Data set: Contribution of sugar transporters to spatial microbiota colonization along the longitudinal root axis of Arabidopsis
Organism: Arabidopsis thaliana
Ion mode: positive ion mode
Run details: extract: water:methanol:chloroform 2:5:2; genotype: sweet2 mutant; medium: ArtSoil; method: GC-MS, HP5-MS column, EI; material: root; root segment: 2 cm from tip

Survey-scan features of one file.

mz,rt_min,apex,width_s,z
295.1,14.75,1.6e3,2,-
466.3,14.76,1.4e4,2,-
242.1,14.76,6.5e3,2,-
554.3,14.76,4.2e3,2,1
359.1,14.76,3.8e3,2,-
422.2,14.76,3.8e3,2,1
254.0,14.76,2.7e3,3,-
480.2,14.76,2.7e3,2,-
182.0,14.76,2.3e3,3,-
288.1,14.76,2.1e3,2,-
153.0,14.76,1.7e3,3,-
314.1,14.76,1.7e3,2,-
421.2,14.76,1.6e3,2,-
348.1,14.76,1.7e3,2,-
313.2,14.80,1.9e3,2,-
174.1,14.80,6.1e3,2,-
317.2,14.80,3.6e3,2,-
188.1,14.81,6.8e3,2,-
140.0,14.81,2.7e3,2,-
518.3,14.81,5.2e3,2,1
428.2,14.81,2.8e3,2,-
273.1,14.81,2.5e3,2,-
403.2,14.81,2.0e3,2,-
154.1,14.82,8.7e3,2,-
254.1,14.82,4.0e3,2,-
304.0,14.82,1.7e3,2,-
406.1,14.82,1.6e3,2,1
303.1,14.82,4.3e3,2,-
226.1,14.87,2.1e3,2,-
299.2,14.88,5.9e3,2,-
132.0,14.88,3.3e3,5,-
155.0,14.90,2.4e3,2,-
96.0,14.90,1.8e3,4,-
210.1,14.90,4.7e3,2,-
193.0,14.90,1.6e3,3,-
337.1,14.90,3.4e3,2,-
293.1,14.90,3.0e3,2,-
228.1,14.90,2.5e3,2,-
201.1,14.91,1.1e4,2,-
130.1,14.91,7.8e3,2,-
163.0,14.91,7.5e3,2,1
190.1,14.91,7.4e3,2,-
101.0,14.91,5.1e3,2,-
274.1,14.91,4.4e3,2,-
102.1,14.91,3.8e3,2,-
300.1,14.91,3.6e3,2,1
116.0,14.91,3.1e3,2,-
232.1,14.91,3.0e3,2,-
215.0,14.91,2.9e3,2,-
269.1,14.91,2.6e3,2,-
365.2,14.91,2.5e3,2,1
275.1,14.91,2.3e3,2,-
270.0,14.91,2.3e3,2,-
188.0,14.91,2.1e3,3,-
262.1,14.91,2.0e3,2,-
113.0,14.91,2.0e3,3,-
113.9,14.91,1.9e3,2,-
374.1,14.91,1.8e3,2,1
259.0,14.91,1.8e3,2,-
343.1,14.91,1.6e3,2,-
174.0,14.91,1.6e3,3,-
89.0,14.91,1.5e4,2,-
277.1,14.91,1.5e4,2,-
191.0,14.91,1.3e4,2,1
291.1,14.91,1.2e4,2,-
305.1,14.91,1.2e4,2,-
230.1,14.91,1.0e4,2,-
235.1,14.91,9.2e3,2,1
100.0,14.91,8.0e3,2,-
221.1,14.91,6.7e3,2,-
143.0,14.91,6.1e3,2,1
177.0,14.91,6.0e3,2,-
214.0,14.91,5.9e3,2,-
234.1,14.91,5.3e3,2,-
268.1,14.91,5.1e3,3,-
172.1,14.91,5.0e3,2,-
306.1,14.91,4.9e3,2,-
278.1,14.91,4.9e3,2,-
203.0,14.91,4.9e3,2,-
243.1,14.91,4.5e3,3,-
186.1,14.91,4.4e3,2,-
83.0,14.91,4.2e3,2,-
175.0,14.91,4.1e3,2,-
245.1,14.91,3.7e3,2,-
244.1,14.91,3.7e3,2,-
246.1,14.91,3.6e3,2,-
173.0,14.91,3.2e3,2,-
242.0,14.91,3.0e3,2,-
273.1,14.91,2.9e3,2,-
145.0,14.91,2.9e3,4,-
216.1,14.91,2.7e3,2,-
247.1,14.91,2.5e3,2,-
344.1,14.91,2.5e3,2,-
279.1,14.91,2.5e3,2,-
302.1,14.91,2.3e3,2,-
128.0,14.91,2.3e3,2,-
90.0,14.91,2.2e3,2,-
304.1,14.91,1.9e3,2,-
222.1,14.91,1.9e3,2,-
265.0,14.91,1.7e3,2,-
464.2,14.91,1.7e3,1,1
231.1,14.91,7.1e3,2,-
292.1,14.91,4.2e3,2,-
376.2,14.91,3.8e3,2,1
169.0,14.91,3.1e3,2,-
332.1,14.91,2.3e3,2,-
342.0,14.91,2.1e3,2,-
347.1,14.91,2.1e3,2,1
331.1,14.91,2.1e3,3,-
187.0,14.91,2.0e3,2,-
262.0,14.91,1.8e3,3,-
260.0,14.91,1.6e3,2,-
339.1,14.92,2.5e3,2,1
202.1,14.93,5.3e3,2,-
328.1,14.93,2.7e3,2,-
280.1,14.95,5.0e3,2,-
179.0,14.95,2.6e3,2,-
333.1,14.96,1.8e3,2,-
97.0,14.97,2.0e3,5,-
245.0,14.97,1.8e3,3,-
299.2,14.97,1.2e4,2,1
262.1,14.97,1.5e3,4,-
202.0,14.99,1.6e3,2,-
128.0,14.99,2.3e3,2,-
144.1,15.00,1.2e4,2,-
159.0,15.00,1.1e4,2,-
143.1,15.00,1.0e4,2,-
133.0,15.00,9.5e3,2,-
129.1,15.00,8.9e3,2,-
145.0,15.00,8.4e3,2,-
130.0,15.00,6.1e3,2,-
174.1,15.00,5.9e3,2,-
102.0,15.00,5.4e3,2,-
115.0,15.00,5.3e3,2,-
101.0,15.00,5.0e3,2,-
83.1,15.00,4.4e3,2,-
146.1,15.00,4.2e3,1,-
116.0,15.00,4.1e3,2,-
161.0,15.00,3.4e3,2,1
246.1,15.00,3.2e3,1,-
232.1,15.00,3.2e3,2,-
261.1,15.00,3.1e3,2,-
163.0,15.00,3.1e3,2,-
186.1,15.00,3.1e3,2,-
91.0,15.00,2.8e3,2,-
231.1,15.00,2.3e3,2,-
226.0,15.00,2.2e3,2,-
317.1,15.00,2.1e3,2,-
318.1,15.00,2.1e3,2,-
156.0,15.00,2.1e3,2,-
184.0,15.00,2.0e3,2,-
134.0,15.00,2.0e3,4,-
302.1,15.00,1.7e3,2,-
305.1,15.00,7.0e3,2,1
316.1,15.00,5.9e3,2,-
171.0,15.00,3.8e3,2,-
72.1,15.00,3.2e3,2,-
172.0,15.00,3.0e3,2,-
175.1,15.00,2.6e3,2,-
87.0,15.00,2.5e3,2,-
228.1,15.00,2.4e3,2,-
160.0,15.00,2.3e3,2,-
61.0,15.00,2.1e3,3,-
203.0,15.00,1.8e3,2,-
233.1,15.00,1.8e3,2,-
170.0,15.00,1.8e3,2,-
155.0,15.00,1.6e3,3,-
421.2,15.00,1.6e3,2,1
142.0,15.00,2.3e3,3,-
204.1,15.01,1.2e4,3,-
217.1,15.01,8.7e3,3,-
244.1,15.01,4.5e3,2,-
213.1,15.01,3.4e3,2,-
206.1,15.01,2.8e3,2,-
331.1,15.01,2.1e3,2,-
205.1,15.02,1.0e4,2,-
319.1,15.02,9.2e3,2,1
307.1,15.02,2.3e3,3,-
303.1,15.02,2.3e3,2,1
325.1,15.03,3.2e3,2,1
319.1,15.08,3.1e3,2,-
160.0,15.08,3.6e3,2,-
333.1,15.09,9.4e3,2,1
259.0,15.09,1.8e3,2,-
332.1,15.10,1.3e4,2,-
205.1,15.10,5.7e3,3,-
359.1,15.10,1.7e3,2,-
281.0,15.13,2.4e3,3,-
285.1,15.13,1.6e3,2,-
368.2,15.13,2.2e3,2,-
353.1,15.13,1.7e3,2,-
256.1,15.13,1.6e3,2,-
361.1,15.17,4.8e3,2,1
332.1,15.17,1.6e3,3,-
169.0,15.17,1.8e3,2,-
204.0,15.18,3.2e3,2,-
243.1,15.18,2.1e3,2,-
331.1,15.26,2.0e3,4,-
246.0,15.29,2.1e3,2,-
333.1,15.32,3.7e3,2,1
319.1,15.32,3.2e3,3,1
292.1,15.32,2.9e3,2,-
332.1,15.33,2.1e3,2,-
221.0,15.33,2.2e3,3,-
170.0,15.33,1.8e3,2,-
361.2,15.33,5.1e3,2,1
243.0,15.33,2.8e3,2,-
218.1,15.34,9.2e3,2,-
129.0,15.34,6.4e3,2,-
189.0,15.34,5.7e3,2,-
219.1,15.34,4.7e3,2,-
305.1,15.34,3.6e3,3,-
203.1,15.34,2.8e3,2,-
169.0,15.34,2.6e3,2,-
231.0,15.34,2.3e3,2,-
271.1,15.34,2.2e3,2,-
190.0,15.34,1.8e3,2,-
244.0,15.34,1.7e3,2,-
435.1,15.34,1.5e3,2,-
282.1,15.38,3.8e3,2,-
165.0,15.38,2.1e3,2,-
267.1,15.38,7.3e3,2,1
193.0,15.38,3.5e3,2,1
180.0,15.38,1.7e3,2,-
291.1,15.39,2.5e3,2,-
361.1,15.41,3.5e3,3,1
157.0,15.41,2.1e3,4,-
204.0,15.41,3.2e3,2,-
189.0,15.41,2.7e3,4,-
205.0,15.41,2.5e3,2,-
175.1,15.43,3.2e3,3,-
203.0,15.43,2.3e3,2,-
237.1,15.44,6.3e3,2,1
161.0,15.44,2.5e3,2,-
382.2,15.44,2.0e3,2,1
423.2,15.44,1.9e3,2,-
333.1,15.44,3.1e3,2,1
348.2,15.44,2.6e3,2,1
277.0,15.44,1.8e3,2,-
279.1,15.44,1.6e3,2,1
263.1,15.44,1.6e3,2,-
201.1,15.46,2.4e3,5,-
447.1,15.49,2.5e3,2,1
332.1,15.49,1.8e3,2,-
411.1,15.50,2.6e3,2,1
230.0,15.52,1.7e3,2,-
116.0,15.53,8.2e3,2,-
161.1,15.53,3.9e3,2,1
101.0,15.53,3.5e3,4,-
286.2,15.54,9.1e3,2,1
361.1,15.54,1.7e3,3,-
104.0,15.54,2.3e3,3,-
160.1,15.54,1.7e3,2,-
423.1,15.55,1.7e3,2,-
129.0,15.55,7.6e3,2,-
229.1,15.55,5.4e3,2,-
189.0,15.55,1.1e4,2,-
277.1,15.55,8.5e3,2,1
204.1,15.55,8.2e3,2,-
359.1,15.55,8.1e3,2,1
433.2,15.55,7.5e3,2,1
435.2,15.55,5.7e3,2,1
157.0,15.55,5.5e3,2,-
331.1,15.55,5.4e3,2,1
143.0,15.55,5.0e3,2,-
345.1,15.55,3.1e3,2,1
130.0,15.55,3.0e3,2,-
291.1,15.55,3.0e3,2,-
220.0,15.55,2.0e3,3,-
231.1,15.55,2.0e3,3,-
406.1,15.55,1.8e3,2,-
192.0,15.55,1.6e3,2,-
405.1,15.55,1.6e3,2,-
307.1,15.56,1.0e4,2,1
191.0,15.56,6.5e3,3,-
190.0,15.56,3.4e3,2,-
245.0,15.56,2.9e3,2,-
102.0,15.56,1.8e3,3,-
297.0,15.57,1.6e3,2,-
221.1,15.58,6.2e3,4,1
270.2,15.58,3.6e3,2,-
281.0,15.58,3.4e3,2,1
295.1,15.58,2.9e3,3,-
140.0,15.60,1.1e4,2,-
170.0,15.60,1.7e3,2,-
82.0,15.63,4.3e3,2,-
134.0,15.63,1.5e4,2,-
171.1,15.63,1.4e4,2,-
111.1,15.63,1.2e4,2,-
61.0,15.63,1.2e4,2,1
84.1,15.63,1.1e4,2,-
109.1,15.63,1.0e4,2,-
99.0,15.63,9.4e3,2,-
70.1,15.63,8.1e3,2,-
85.1,15.63,7.9e3,2,-
213.1,15.63,6.7e3,2,1
241.1,15.63,6.4e3,2,1
93.0,15.63,5.7e3,2,-
115.0,15.63,4.9e3,2,-
174.1,15.63,4.3e3,2,-
255.1,15.63,4.3e3,2,-
125.1,15.63,4.1e3,2,-
154.1,15.63,4.1e3,2,-
68.1,15.63,4.0e3,2,-
216.1,15.63,3.5e3,2,-
123.1,15.63,3.3e3,2,-
155.0,15.63,2.9e3,2,-
141.0,15.63,2.2e3,2,-
110.0,15.63,2.2e3,2,-
167.0,15.63,2.1e3,2,-
168.1,15.63,2.0e3,2,-
367.2,15.63,1.8e3,2,1
196.1,15.63,1.5e3,2,-
229.1,15.63,1.5e4,2,-
271.2,15.63,1.3e4,2,1
257.1,15.63,1.3e4,2,-
67.1,15.63,1.3e4,2,-
71.1,15.63,1.2e4,2,-
72.1,15.63,1.2e4,2,-
105.0,15.63,1.1e4,2,-
89.0,15.63,1.0e4,2,-
299.2,15.63,9.6e3,2,1
227.1,15.63,8.9e3,2,1
215.1,15.63,7.2e3,2,-
188.1,15.63,7.1e3,2,-
157.0,15.63,7.1e3,2,1
112.1,15.63,6.9e3,2,-
173.1,15.63,6.9e3,2,-
283.2,15.63,6.1e3,2,-
135.1,15.63,5.9e3,2,1
199.1,15.63,5.8e3,2,1
101.0,15.63,5.6e3,2,-
338.1,15.63,5.3e3,2,1
195.1,15.63,5.2e3,2,-
107.0,15.63,4.7e3,2,-
121.0,15.63,4.6e3,2,-
96.0,15.63,4.3e3,2,-
327.2,15.63,4.2e3,2,-
86.0,15.63,3.7e3,2,-
87.0,15.63,3.5e3,2,-
91.0,15.63,3.5e3,2,-
172.0,15.63,3.4e3,2,-
311.2,15.63,3.3e3,2,-
153.1,15.63,2.9e3,2,-
175.1,15.63,2.8e3,2,-
209.1,15.63,2.7e3,2,-
139.1,15.63,2.7e3,2,-
88.0,15.63,2.2e3,2,-
284.1,15.63,2.1e3,1,-
106.0,15.63,1.9e3,2,-
181.1,15.63,1.9e3,2,-
183.0,15.63,1.9e3,2,-
137.1,15.63,1.8e3,2,-
90.0,15.63,1.8e3,2,-
239.1,15.63,1.7e3,2,-
256.1,15.63,1.6e3,2,-
204.1,15.64,1.0e4,2,-
191.1,15.64,5.7e3,2,1
230.1,15.64,4.3e3,2,-
219.1,15.64,4.1e3,2,-
231.1,15.64,4.0e3,2,-
113.0,15.64,3.6e3,2,-
182.1,15.64,2.7e3,2,-
331.1,15.64,2.6e3,2,-
259.1,15.64,2.6e3,2,1
142.0,15.64,2.2e3,4,-
206.0,15.64,2.1e3,2,-
169.0,15.64,6.7e3,2,-
258.1,15.64,4.5e3,2,-
163.0,15.64,2.7e3,2,-
162.0,15.64,2.0e3,1,-
332.1,15.64,1.6e3,2,-
282.2,15.70,9.7e3,2,1
293.1,15.70,2.8e3,2,-
277.1,15.70,2.4e3,2,-
98.0,15.70,1.8e3,2,-
239.1,15.70,1.6e3,1,-
333.1,15.70,8.5e3,2,1
305.1,15.70,8.0e3,2,-
319.1,15.70,7.6e3,2,1
238.2,15.70,5.2e3,2,-
169.1,15.70,3.6e3,2,-
307.1,15.70,3.1e3,3,1
433.1,15.70,1.7e3,2,1
359.1,15.70,1.6e3,2,1
292.1,15.71,7.8e3,2,-
205.1,15.71,7.2e3,3,1
306.1,15.71,3.0e3,2,-
201.1,15.73,2.8e3,3,-
234.0,15.73,2.5e3,2,-
204.1,15.74,8.5e3,2,-
220.0,15.74,2.3e3,2,-
324.1,15.85,3.4e3,2,-
325.1,15.85,1.6e3,2,1
128.0,15.87,1.6e3,4,-
221.0,15.88,5.3e3,2,1
156.0,15.88,2.2e3,4,-
339.0,15.88,1.6e3,2,1
258.1,15.89,3.6e3,2,-
114.0,15.89,1.9e3,3,-
